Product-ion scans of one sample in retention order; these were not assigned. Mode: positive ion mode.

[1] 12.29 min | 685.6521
tall (over 30%): [685.6574]
short (up to 10%): [649.1094, 468.4096, 123.1174, 440.3839, 570.3935, 467.4124, 649.6120, 412.3527, 496.4452]

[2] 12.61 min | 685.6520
tall (over 30%): [685.6566]
short (up to 10%): [649.1122, 468.4137, 123.1169, 467.4144, 668.4742, 683.4683, 570.3975, 440.3749, 649.6077, 440.3920]

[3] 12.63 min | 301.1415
tall (over 30%): [180.9775, 301.1400]
medium (10 to 30%): [241.0359]
short (up to 10%): [222.9091, 284.1819, 240.9804, 284.2944, 88.1111, 132.9385, 189.0004, 240.9980, 160.9878, 240.9349, 240.9207, 245.0557, 284.1679, 216.0433, 214.1567]

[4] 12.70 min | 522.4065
tall (over 30%): [132.1383]
short (up to 10%): [184.0720, 88.1139, 86.0971, 325.1153, 163.0588, 102.1287, 145.0492, 372.9716]

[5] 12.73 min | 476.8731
tall (over 30%): [416.9330, 128.9534, 458.8963, 442.3162, 398.8433, 398.8687, 356.9304, 476.8770, 393.1922, 391.7298, 358.9411, 395.0008, 338.8296, 313.2748, 306.8306, 263.0880, 88.1105, 433.0269, 416.9864, 102.1283]
medium (10 to 30%): [86.0997, 254.8919, 460.2770, 398.9462, 398.9716, 378.8354, 347.9942, 269.0392, 263.0651, 59.0625]
short (up to 10%): [59.0696]

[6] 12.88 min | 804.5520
tall (over 30%): [804.5471, 414.2708]
medium (10 to 30%): [413.2667, 745.4767]
short (up to 10%): [621.4869, 744.4594, 599.5051, 801.9770, 301.1401, 146.9826, 689.6445, 184.0694]

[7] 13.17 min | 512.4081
tall (over 30%): [512.4149, 327.2012]
short (up to 10%): [495.3982, 133.0863, 177.1112, 89.0615, 88.1131, 430.2436, 102.1290, 283.1811, 221.1411, 452.1886]

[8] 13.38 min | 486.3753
tall (over 30%): [88.1130]
short (up to 10%): [399.2456, 426.0422, 217.9702, 469.3056, 102.1267, 468.1979, 59.0645, 132.1363]

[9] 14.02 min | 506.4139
tall (over 30%): [116.1436, 506.4212, 88.1129]
medium (10 to 30%): [102.1288]
short (up to 10%): [341.9756]

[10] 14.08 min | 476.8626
tall (over 30%): [88.1170, 102.1256]

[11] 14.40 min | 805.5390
tall (over 30%): [414.2691, 413.2664, 415.2700]
medium (10 to 30%): [622.4872, 746.4813]
short (up to 10%): [745.5049, 621.5086, 745.4661, 745.3593, 708.5283, 143.1544, 690.6567, 302.1388, 745.8245, 788.4364, 301.1454, 745.8504, 600.5171, 184.0757, 745.2349, 519.7291, 143.1177, 185.0767]

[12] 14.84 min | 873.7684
tall (over 30%): [873.7689]
medium (10 to 30%): [786.5998, 576.5050, 600.5075]
short (up to 10%): [575.5031, 856.7376, 599.5003, 574.4944, 602.5211, 184.0731, 573.4801, 578.5286, 688.6268, 838.7360, 578.5031, 577.5182, 601.5226, 788.5876]

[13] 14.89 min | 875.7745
tall (over 30%): [875.7873]
medium (10 to 30%): [576.5047, 602.5216, 578.5202]
short (up to 10%): [575.5007, 577.5168, 601.5189, 858.7551, 788.6060, 690.6473, 604.5346, 184.0739]

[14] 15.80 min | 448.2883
tall (over 30%): [448.2922, 88.1139]
medium (10 to 30%): [430.8847, 413.2935]
short (up to 10%): [327.9582, 102.1282, 378.9279, 149.0235, 365.1953, 388.0200, 208.9493, 343.9702, 367.3306, 98.9844, 365.2142, 413.3349, 387.9406, 387.9573, 387.9796, 327.9258, 283.9446, 214.9901, 370.9146, 150.0316, 366.1183, 365.2290, 347.2107, 320.9233, 57.0728]

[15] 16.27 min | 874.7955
tall (over 30%): [874.7827]
medium (10 to 30%): [601.5176, 575.5021, 577.5176]
short (up to 10%): [857.7518, 689.6426, 787.6021, 603.5302, 576.5009, 600.5029, 263.2354, 839.7284, 184.0745]

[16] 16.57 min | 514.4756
tall (over 30%): [88.1131, 413.2651, 514.4794]
short (up to 10%): [329.2075, 301.1381, 479.2961, 132.1383, 102.1309, 116.1411, 133.0883, 89.0633, 328.2113, 59.0640]

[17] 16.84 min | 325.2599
tall (over 30%): [88.1136, 325.2619]
medium (10 to 30%): [264.9964, 208.1705, 238.1548, 308.1544, 308.2639]
short (up to 10%): [221.0094, 283.1737, 242.1881, 223.1034, 307.2107, 107.9682, 180.1760, 224.1068, 84.0842, 224.1720, 142.9371, 220.9750, 139.0152, 98.9767, 264.9687, 265.0343, 265.0843, 59.0620, 222.9727, 205.0149, 196.1521, 242.1553, 104.9907, 102.1250]

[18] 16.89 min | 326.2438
tall (over 30%): [326.2430, 88.1134, 265.9573]
medium (10 to 30%): [309.2281]
short (up to 10%): [107.9666, 243.1724, 102.1291, 309.1707, 266.1478, 89.1154, 181.0148, 266.0301, 284.1560, 266.0485, 223.9744, 59.0525, 309.1201, 267.1431, 239.1660, 225.1144, 117.0882, 154.0900, 239.1496, 84.0807, 224.1085, 87.0457, 309.2012, 308.1537, 308.1909, 242.1854]

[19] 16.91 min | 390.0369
tall (over 30%): [88.1130, 294.9218, 271.9359, 329.8584, 107.9663, 276.8982, 329.8771, 304.9637, 373.2595, 346.0237, 267.0096, 149.0219, 329.9442]
medium (10 to 30%): [264.0236, 355.0670, 284.9005, 331.9045, 312.9394, 260.9921, 180.9830, 348.9868, 349.0580, 345.0220, 294.8967, 269.9583, 102.1267, 266.9058, 264.0611, 80.9480, 371.8524, 207.9136, 202.9795, 200.9276, 337.1384, 329.9236, 304.9107]

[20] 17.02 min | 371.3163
tall (over 30%): [59.0623, 88.1131, 129.0537, 267.0010, 102.1299]
medium (10 to 30%): [111.0442, 147.0658, 311.0236, 259.1899, 284.1610, 310.9402, 311.1200, 355.0641, 354.2111, 268.2581, 312.2183, 101.0588, 268.2681, 311.1518, 311.0392]
short (up to 10%): [284.1991, 71.0887, 354.2310, 123.0795, 310.9788, 311.1007, 107.9653, 249.1856, 57.0720, 89.1157, 354.3625, 330.1660, 310.9029, 250.9841, 241.1741, 103.1298]

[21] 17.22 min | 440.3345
tall (over 30%): [259.9395, 88.1140]
medium (10 to 30%): [440.3318, 319.9983, 256.9669, 380.0450, 180.9796, 423.2396, 198.9873, 102.1277, 311.1196, 380.0125]
short (up to 10%): [338.9756, 371.1637, 423.2220, 100.1123, 57.0718, 353.2103, 275.9745, 261.9347, 380.1779, 358.1494, 355.1294]

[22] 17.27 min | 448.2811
tall (over 30%): [430.8885, 88.1133, 327.9496, 388.0211, 378.9214, 343.9615]
medium (10 to 30%): [102.1303, 149.0223, 320.9161, 98.9831, 413.9496, 387.9561, 388.2386, 370.9220]
short (up to 10%): [413.2823, 413.2968, 343.9392, 327.9733, 327.9913, 387.9299, 210.9471, 208.9525, 413.2478, 388.0536, 299.9652, 150.0275]

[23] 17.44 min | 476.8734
tall (over 30%): [356.9516, 59.0613]
medium (10 to 30%): [417.0476, 372.9785, 88.1142, 416.9712, 86.0955]

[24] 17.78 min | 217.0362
tall (over 30%): [98.9762, 157.0174]
short (up to 10%): [54.9885, 158.9998, 135.0004, 180.9803, 158.0102, 155.0683, 71.9517, 156.9796]

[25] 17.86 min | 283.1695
tall (over 30%): [114.9611, 227.0860, 102.9705, 162.9900, 163.0261, 223.0776]
medium (10 to 30%): [171.0224, 223.1359, 88.1155, 196.1367, 96.9518, 264.9684, 112.0532, 196.1480, 164.9195, 84.0811, 199.1417, 133.1384]
short (up to 10%): [222.9898, 265.2502, 248.1219, 241.1673, 223.1044, 154.0998, 89.0622, 222.8728, 209.0809, 208.1513, 196.1033, 182.0787, 159.0682, 266.1115, 265.1477, 265.1040, 247.1713, 241.1533]

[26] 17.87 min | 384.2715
tall (over 30%): [255.1233, 88.1124, 227.1288, 288.9368]
medium (10 to 30%): [367.2671, 121.0644, 366.3339, 323.9603, 159.1190, 100.1135, 117.0886, 297.2309]
short (up to 10%): [175.9172, 367.1718, 367.2531, 367.3044, 349.1960, 347.9548, 102.1340, 300.9762, 133.0831, 297.1922, 73.0345, 263.9241, 263.9454, 102.1241, 217.9580, 356.2589, 112.9278, 297.1463, 288.9053, 288.9224, 288.9629, 145.0981, 59.0620, 129.0957]

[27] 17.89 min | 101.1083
tall (over 30%): [101.1091, 59.0630]
medium (10 to 30%): [84.0917, 56.0596]
short (up to 10%): [55.0573, 55.0663, 60.0484, 83.0886, 53.0405]

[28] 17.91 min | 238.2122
tall (over 30%): [88.1132]
medium (10 to 30%): [238.2118]
short (up to 10%): [136.9202, 221.1514, 196.1460, 84.0821, 89.1173, 196.1063, 154.0641, 177.9466, 154.0975, 179.0970, 112.0521, 193.1624, 178.0982, 98.9789, 137.0893, 203.0908, 149.0548, 220.1357, 137.0338, 165.0968, 68.0562]

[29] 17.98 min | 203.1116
tall (over 30%): [82.9990, 101.0094, 143.0553]
medium (10 to 30%): [161.0638, 203.1139, 101.9511, 143.0171]
short (up to 10%): [98.9729, 83.0217, 79.0590, 111.0026, 98.0953, 185.1116]

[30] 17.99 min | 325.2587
tall (over 30%): [88.1135, 127.0859, 202.9883, 224.1777, 224.1481]
medium (10 to 30%): [208.1704, 308.1507, 84.0828, 157.0602, 238.1558, 220.9739, 116.9465, 196.1302, 183.1485, 177.0158, 155.1131, 144.9776, 280.1004, 265.0302, 224.0974, 224.1164]
short (up to 10%): [182.1233, 105.0285, 142.9273, 240.1727, 237.0767, 198.1953, 183.0779, 175.1037, 157.0496, 141.1070]

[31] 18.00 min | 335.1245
tall (over 30%): [335.1288, 256.9645]
medium (10 to 30%): [274.8926]
short (up to 10%): [216.9425, 274.9348, 98.9802, 214.9749, 88.1116, 214.9505, 256.9942, 274.9710, 272.8990, 232.9161, 196.9112, 174.9375, 317.0078, 317.0305, 293.1995, 274.9090, 252.2047, 216.9540, 257.0084, 149.0169, 172.9383]

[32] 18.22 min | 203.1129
tall (over 30%): [82.9992, 143.0555, 101.0089, 203.1109]
medium (10 to 30%): [143.0180]
short (up to 10%): [101.9495, 161.9682, 161.0621, 101.9693, 111.0030, 119.0177, 162.0079, 142.9704, 84.9961, 143.0034, 128.9661, 142.0361, 142.9767, 142.0765, 89.9351, 125.0242, 185.0435, 161.0997, 103.0122, 161.0304, 102.1267, 186.1193, 139.0623, 98.9741, 102.0910, 125.0427, 161.0900, 151.0708, 102.9688]

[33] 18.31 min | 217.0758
tall (over 30%): [98.9757, 157.0182]
short (up to 10%): [54.9879, 158.9969, 158.0135, 200.0988, 71.9528, 173.0818, 114.9182, 159.0298, 180.9901, 56.9674, 156.9321, 59.0611, 112.9187, 198.9783, 118.0874, 139.0367, 111.0452, 156.9857, 83.0512, 116.9845, 175.9814, 155.0675]

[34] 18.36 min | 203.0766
tall (over 30%): [82.9989, 143.0560, 101.0089]
medium (10 to 30%): [143.0191]
short (up to 10%): [161.0654, 111.0020, 84.0012, 143.0327, 143.0763, 161.9635, 161.0998, 120.9414, 186.0741, 128.9521, 101.9471, 186.0855, 102.0986]

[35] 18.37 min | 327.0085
tall (over 30%): [98.9856, 327.0058, 174.9935, 251.0015]
medium (10 to 30%): [215.0210, 228.0966]
short (up to 10%): [80.9748, 266.9982, 251.0458, 168.0583, 233.0361, 227.0884, 152.0639, 153.0733, 251.0290, 146.9104, 139.0066, 100.1120]

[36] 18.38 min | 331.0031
tall (over 30%): [331.0064, 98.9853, 314.1457, 252.9919, 176.9912, 150.0282, 91.0559, 92.0580, 206.0901]
medium (10 to 30%): [174.9948, 254.9903, 149.0206, 312.9195, 240.0654]
short (up to 10%): [228.9020, 254.9216, 254.9999, 228.8593, 211.0261, 314.1653, 88.1131, 205.0834, 186.8940, 270.9494, 254.1988, 211.0597, 89.1129, 210.9972, 101.0594]

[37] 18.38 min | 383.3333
tall (over 30%): [383.3318, 322.9915]
medium (10 to 30%): [130.9325, 218.9448]
short (up to 10%): [256.9640, 172.9780, 180.9805, 260.9478, 338.9940, 323.0261, 234.9819, 262.9036, 325.2842, 202.9679, 323.2233, 278.9644, 339.0063, 174.9389, 112.9212, 256.9965, 240.9858, 260.9619, 262.9629, 88.1138, 261.0034, 174.9200, 218.9126, 216.9721, 81.0699, 59.0635, 323.1446, 190.9955, 216.9432, 217.0277, 154.9329, 324.1886]

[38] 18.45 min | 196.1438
tall (over 30%): [113.9518, 154.9776, 196.1428]
medium (10 to 30%): [112.0532, 154.0990, 179.0911, 69.9629]
short (up to 10%): [71.9411, 131.9705, 179.1271, 69.9676, 73.0256, 54.9384, 168.8916, 151.0980, 54.9458, 113.0348, 136.0502, 136.0782, 59.0532, 96.0082, 73.0395]

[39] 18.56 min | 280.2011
tall (over 30%): [98.9762, 159.0329, 158.9964, 160.0362]
medium (10 to 30%): [159.9997, 99.9795, 280.2003, 220.0568, 202.0491, 220.0933, 150.0264]
short (up to 10%): [149.0225, 201.0448, 219.0531, 238.1546, 113.0599, 219.0906, 220.0219, 263.1492, 54.9893, 88.1126, 238.1929, 196.1086, 174.0552, 137.0342, 219.0162, 252.1727, 206.0894, 221.1290, 179.0800, 71.9530, 245.1373, 177.0053, 172.0391]

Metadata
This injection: run type: pooled QC
Study: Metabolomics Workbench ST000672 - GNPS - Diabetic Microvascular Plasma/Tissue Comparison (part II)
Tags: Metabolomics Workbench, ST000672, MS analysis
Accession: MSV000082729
